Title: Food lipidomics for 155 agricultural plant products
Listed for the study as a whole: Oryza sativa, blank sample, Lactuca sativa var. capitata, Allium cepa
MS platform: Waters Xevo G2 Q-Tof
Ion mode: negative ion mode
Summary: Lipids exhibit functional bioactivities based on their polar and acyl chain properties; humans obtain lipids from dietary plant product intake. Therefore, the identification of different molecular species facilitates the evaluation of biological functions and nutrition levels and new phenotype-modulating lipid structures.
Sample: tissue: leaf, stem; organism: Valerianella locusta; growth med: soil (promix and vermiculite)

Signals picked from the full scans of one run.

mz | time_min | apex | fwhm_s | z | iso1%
693.458 | 8.03 | 3.0e2 | 5 | - | -
159.975 | 8.04 | 3.4e2 | 1 | - | -
670.462 | 8.04 | 3.0e2 | 4 | - | -
672.464 | 8.04 | 6.0e2 | 3 | - | -
101.933 | 8.04 | 3.4e2 | 3 | - | -
591.613 | 8.04 | 2.2e2 | 3 | - | -
127.054 | 8.04 | 4.5e2 | 2 | - | -
937.547 | 8.05 | 5.4e2 | 5 | 1 | 63
1133.909 | 8.05 | 3.4e2 | 2 | - | -
613.567 | 8.05 | 4.4e2 | 2 | - | -
614.580 | 8.06 | 3.1e2 | 3 | - | -
221.843 | 8.06 | 3.1e2 | 4 | - | -
696.472 | 8.06 | 5.2e2 | 2 | - | -
1132.887 | 8.06 | 4.8e2 | 2 | - | -
485.285 | 8.06 | 3.0e2 | 2 | - | -
136.057 | 8.06 | 2.2e2 | 2 | - | -
591.601 | 8.07 | 2.7e2 | 2 | - | -
162.834 | 8.08 | 2.2e2 | 6 | - | -
748.625 | 8.09 | 3.9e2 | 3 | - | -
255.823 | 8.09 | 3.8e2 | 4 | - | -
938.530 | 8.09 | 2.3e2 | 4 | - | -
870.612 | 8.09 | 2.2e2 | 3 | - | -
669.451 | 8.11 | 6.8e2 | 5 | - | -
579.602 | 8.11 | 8.6e2 | 7 | - | -
171.063 | 8.11 | 1.8e2 | 2 | - | -
592.610 | 8.11 | 3.3e2 | 4 | - | -
613.578 | 8.11 | 2.5e2 | 2 | - | -
231.928 | 8.11 | 2.2e2 | 3 | - | -
672.473 | 8.12 | 4.6e2 | 5 | - | -
259.817 | 8.12 | 3.6e2 | 2 | - | -
182.836 | 8.12 | 3.8e2 | 2 | - | -
148.050 | 8.12 | 2.5e2 | 1 | - | -
142.883 | 8.13 | 3.4e2 | 2 | - | -
101.932 | 8.13 | 2.1e2 | 4 | - | -
485.293 | 8.13 | 2.0e2 | 1 | - | -
144.881 | 8.13 | 6.2e2 | 3 | - | -
693.439 | 8.13 | 3.1e2 | 2 | - | -
1134.896 | 8.13 | 2.3e2 | 3 | - | -
563.579 | 8.13 | 6.0e2 | 1 | - | -
146.879 | 8.13 | 3.0e2 | 2 | - | -
199.804 | 8.14 | 5.5e2 | 4 | - | -
159.977 | 8.14 | 3.4e2 | 2 | - | -
187.942 | 8.14 | 2.3e2 | 6 | - | -
951.518 | 8.14 | 2.7e2 | 3 | - | -
257.816 | 8.15 | 3.1e2 | 2 | - | -
1133.895 | 8.15 | 2.3e2 | 1 | - | -
123.056 | 8.15 | 2.8e2 | 6 | - | -
696.500 | 8.16 | 3.1e2 | 2 | - | -
937.534 | 8.16 | 4.3e2 | 2 | - | -
324.710 | 8.16 | 2.0e2 | 3 | - | -
134.036 | 8.17 | 2.1e2 | 3 | - | -
318.716 | 8.17 | 6.5e2 | 1 | - | -
696.477 | 8.17 | 3.8e2 | 3 | - | -
485.289 | 8.17 | 2.4e2 | 2 | - | -
1003.848 | 8.17 | 2.4e2 | 2 | 1 | 58
672.469 | 8.18 | 8.1e2 | 4 | - | -
187.946 | 8.18 | 3.5e2 | 2 | - | -
952.518 | 8.18 | 3.2e2 | 3 | - | -
138.026 | 8.18 | 2.8e2 | 3 | - | -
870.620 | 8.18 | 1.8e2 | 2 | - | -
110.045 | 8.19 | 2.3e2 | 2 | - | -
101.935 | 8.20 | 2.4e2 | 2 | - | -
695.461 | 8.20 | 9.0e2 | 2 | - | -
130.040 | 8.20 | 4.8e2 | 1 | - | -
257.818 | 8.20 | 3.6e2 | 3 | - | -
322.718 | 8.20 | 3.4e2 | 5 | - | -
121.037 | 8.20 | 3.0e2 | 1 | - | -
226.897 | 8.21 | 3.1e2 | 2 | - | -
243.950 | 8.21 | 2.5e2 | 1 | - | -
199.806 | 8.22 | 4.4e2 | 6 | - | -
673.482 | 8.22 | 3.6e2 | 3 | - | -
937.536 | 8.22 | 4.5e2 | 3 | - | -
579.602 | 8.23 | 6.7e2 | 2 | - | -
938.509 | 8.23 | 3.4e2 | 3 | - | -
195.812 | 8.23 | 6.0e2 | 5 | - | -
322.712 | 8.23 | 3.0e2 | 2 | - | -
124.051 | 8.23 | 2.0e2 | 1 | - | -
951.520 | 8.23 | 2.3e2 | 2 | - | -
144.925 | 8.24 | 2.3e2 | 2 | - | -
197.804 | 8.24 | 7.3e2 | 2 | - | -
144.876 | 8.24 | 2.8e2 | 1 | - | -
670.467 | 8.25 | 2.2e2 | 3 | - | -
136.051 | 8.26 | 3.3e2 | 2 | - | -
257.823 | 8.26 | 2.8e2 | 2 | - | -
159.977 | 8.26 | 1.9e2 | 2 | - | -
144.883 | 8.26 | 4.6e2 | 2 | - | -
187.944 | 8.26 | 2.8e2 | 3 | - | -
282.918 | 8.26 | 2.1e2 | 2 | - | -
146.877 | 8.27 | 2.3e2 | 3 | - | -
255.823 | 8.27 | 1.8e2 | 2 | - | -
195.809 | 8.27 | 7.0e2 | 3 | - | -
106.042 | 8.27 | 3.5e2 | 2 | - | -
324.715 | 8.28 | 3.1e2 | 1 | - | -
952.521 | 8.28 | 2.7e2 | 2 | - | -
197.805 | 8.29 | 8.7e2 | 2 | - | -
162.837 | 8.29 | 2.1e2 | 3 | - | -
1109.920 | 8.29 | 6.6e2 | 1 | - | -
148.048 | 8.29 | 2.4e2 | 2 | - | -
1108.905 | 8.30 | 3.8e2 | 2 | - | -
1108.886 | 8.30 | 5.4e2 | 2 | - | -
